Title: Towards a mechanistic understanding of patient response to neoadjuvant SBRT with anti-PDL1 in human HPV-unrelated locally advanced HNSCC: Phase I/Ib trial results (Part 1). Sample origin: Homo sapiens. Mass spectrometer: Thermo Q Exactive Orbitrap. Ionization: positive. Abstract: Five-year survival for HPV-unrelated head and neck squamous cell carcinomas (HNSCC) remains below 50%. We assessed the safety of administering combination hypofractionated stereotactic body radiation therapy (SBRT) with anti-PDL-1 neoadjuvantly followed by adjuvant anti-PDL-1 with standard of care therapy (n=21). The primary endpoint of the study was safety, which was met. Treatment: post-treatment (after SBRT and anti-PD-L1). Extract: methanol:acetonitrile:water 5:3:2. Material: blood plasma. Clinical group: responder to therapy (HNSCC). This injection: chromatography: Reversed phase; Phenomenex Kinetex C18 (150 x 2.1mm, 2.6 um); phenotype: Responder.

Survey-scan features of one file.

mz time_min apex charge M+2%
91.055 1.87 1.3e5 - -
199.169 1.87 1.3e5 - -
614.776 1.87 1.3e5 - -
293.098 1.87 1.3e5 - -
135.080 1.87 1.3e5 - -
82.638 1.87 1.2e5 - -
166.086 1.87 1.2e5 - -
198.149 1.87 1.1e5 - -
371.327 1.87 1.1e5 - -
750.452 1.87 9.1e4 - -
113.035 1.87 8.3e4 - -
211.133 1.87 7.8e4 - -
371.111 1.87 1.8e5 - -
75.101 1.87 1.7e5 - -
167.107 1.87 1.6e5 - -
81.046 1.87 1.4e5 - -
464.131 1.87 9.6e4 - -
139.050 1.87 9.4e4 - -
98.985 1.88 1.6e5 - -
345.227 1.88 1.3e5 - -
208.073 1.88 1.7e5 - -
287.149 1.88 7.1e4 - -
99.045 1.88 6.1e4 - -
246.243 1.89 2.6e5 - -
327.216 1.89 1.3e5 - -
109.023 1.89 1.1e5 - -
309.227 1.89 7.2e4 - -
176.071 1.89 6.9e4 - -
157.122 1.89 6.7e4 - -
301.164 1.89 5.4e4 - -
465.128 1.89 5.2e4 - -
508.188 1.89 5.1e4 - -
115.076 1.89 4.9e4 - -
790.559 1.89 4.9e4 - -
172.133 1.89 4.6e4 - -
229.143 1.90 3.0e5 - -
131.534 1.90 2.6e5 - -
112.018 1.90 2.5e5 - -
314.232 1.90 2.5e5 - -
429.152 1.90 1.6e5 - -
313.162 1.90 1.6e5 - -
585.270 1.90 1.5e5 1 -
132.531 1.90 1.2e5 - -
247.154 1.90 1.1e5 - -
107.071 1.90 1.1e5 - -
110.522 1.90 9.8e4 - -
207.102 1.90 9.8e4 - -
89.060 1.90 9.7e4 - -
656.225 1.90 8.0e4 1 -
296.146 1.90 7.3e4 - -
274.183 1.90 7.1e4 - -
264.180 1.90 6.9e4 - -
184.985 1.90 6.7e4 - -
116.053 1.90 6.2e4 - -
158.986 1.90 5.8e4 - -
167.998 1.90 5.8e4 - -
725.555 1.90 5.6e4 - -
208.039 1.90 5.3e4 - -
180.044 1.90 5.3e4 - -
382.271 1.90 4.9e4 - -
174.149 1.90 4.3e4 - -
100.113 1.90 4.0e4 - -
73.048 1.90 4.0e4 - -
132.035 1.90 3.8e4 - -
191.107 1.90 3.0e5 - -
336.238 1.90 2.9e5 1 -
111.519 1.90 1.4e5 - -
140.011 1.90 1.4e5 - -
115.087 1.90 1.3e5 - -
139.112 1.90 1.2e5 - -
582.207 1.90 1.1e5 1 -
255.232 1.90 7.3e4 - -
90.527 1.90 7.1e4 - -
305.159 1.90 6.5e4 - -
113.964 1.90 6.1e4 - -
123.049 1.90 6.0e4 - -
88.113 1.90 4.4e4 - -
141.983 1.90 4.2e4 - -
83.486 1.91 1.3e5 - -
82.639 1.91 1.3e5 - -
281.247 1.91 4.3e4 - -
171.138 1.91 5.5e4 - -
130.159 1.91 4.4e4 - -
398.762 1.91 4.2e4 - -
155.047 1.92 9.9e4 - -
412.290 1.92 9.0e4 - -
219.159 1.92 8.1e4 - -
288.160 1.92 7.5e4 - -
456.317 1.92 7.1e4 - -
417.105 1.92 5.2e4 - -
242.175 1.92 4.8e4 - -
89.069 1.92 4.6e4 - -
129.066 1.92 4.5e4 - -
98.061 1.92 3.7e4 - -
399.142 1.93 2.6e5 1 -
291.180 1.93 2.4e5 - -
142.123 1.93 2.4e5 - -
220.583 1.93 2.3e5 - -
878.499 1.93 2.2e5 1 -
129.128 1.93 1.8e5 - -
155.107 1.93 1.8e5 - -
83.487 1.93 1.4e5 - -
363.218 1.93 1.4e5 - -
85.068 1.93 1.2e5 - -
690.562 1.93 1.1e5 - -
226.216 1.93 1.0e5 - -
415.105 1.93 1.0e5 - -
743.346 1.93 1.0e5 - -
111.117 1.93 8.4e4 - -
328.248 1.93 7.6e4 - -
500.342 1.93 7.5e4 - -
738.390 1.93 7.0e4 - -
153.127 1.93 6.9e4 - -
225.160 1.93 6.8e4 - -
149.060 1.93 6.4e4 - -
787.662 1.93 5.4e4 - -
267.135 1.93 5.3e4 - -
212.164 1.93 5.2e4 - -
200.164 1.93 5.1e4 - -
211.169 1.93 4.8e4 - -
170.154 1.93 4.6e4 - -
112.040 1.93 4.0e4 - -
785.650 1.94 1.7e5 1 -
856.517 1.94 1.2e5 1 -
730.593 1.94 1.1e5 - -
759.636 1.94 1.0e5 - -
814.686 1.94 7.0e4 - -
629.389 1.94 5.5e4 - -
85.062 1.94 4.9e4 - -
195.138 1.94 4.4e4 - -
168.066 1.94 3.2e4 - -
108.045 1.94 2.9e4 - -
510.355 1.94 2.0e5 - -
381.167 1.94 1.4e5 - -
811.667 1.94 1.3e5 1 -
342.278 1.94 9.7e4 - -
426.225 1.94 9.3e4 - -
223.133 1.94 8.2e4 - -
325.164 1.94 7.6e4 - -
541.225 1.94 6.8e4 - -
706.584 1.94 6.2e4 - -
154.123 1.94 5.9e4 - -
119.086 1.94 5.2e4 - -
508.340 1.94 5.1e4 - -
199.133 1.94 5.0e4 - -
347.221 1.94 4.8e4 - -
610.183 1.94 4.6e4 - -
799.667 1.94 4.0e4 - -
677.550 1.94 3.7e4 - -
111.092 1.94 3.6e4 - -
241.143 1.94 2.9e4 - -
244.190 1.95 2.2e5 - -
466.316 1.95 1.2e5 - -
440.277 1.95 1.2e5 - -
198.149 1.95 5.7e4 - -
347.206 1.95 5.6e4 - -
448.306 1.95 5.2e4 - -
398.193 1.95 3.2e4 - -
809.649 1.95 2.8e4 - -
226.180 1.95 3.0e5 - -
171.149 1.95 3.0e5 - -
481.348 1.95 7.0e4 - -
183.138 1.95 5.6e4 - -
673.527 1.95 4.3e4 - -
165.127 1.95 4.1e4 - -
790.619 1.95 4.1e4 - -
121.101 1.95 3.7e4 - -
399.325 1.95 3.3e4 - -
527.379 1.95 3.1e4 - -
731.540 1.95 3.1e4 - -
352.291 1.96 8.1e4 - -
812.612 1.96 6.0e4 - -
936.539 1.96 4.6e4 1 -
414.300 1.96 3.5e4 - -
88.113 1.96 3.3e4 - -
149.045 1.96 3.2e4 - -
253.216 1.96 3.0e4 - -
99.081 1.96 2.6e4 - -
705.580 1.97 3.1e5 - -
239.118 1.97 3.0e5 1 -
780.552 1.97 2.8e5 - -
536.270 1.97 2.4e5 - -
342.264 1.97 2.3e5 1 -
702.562 1.97 2.3e5 - -
457.183 1.97 2.3e5 1 -
144.982 1.97 2.2e5 - -
689.558 1.97 2.1e5 - -
756.553 1.97 2.1e5 1 -
275.185 1.97 2.1e5 1 -
729.589 1.97 2.1e5 - -
257.174 1.97 2.0e5 - -
810.597 1.97 2.0e5 - -
480.344 1.97 1.8e5 - -
301.285 1.97 1.4e5 - -
264.268 1.97 1.4e5 - -
240.232 1.97 1.3e5 - -
834.599 1.97 1.3e5 1 -
302.214 1.97 1.3e5 - -
542.323 1.97 1.2e5 1 -
502.292 1.97 1.2e5 1 -
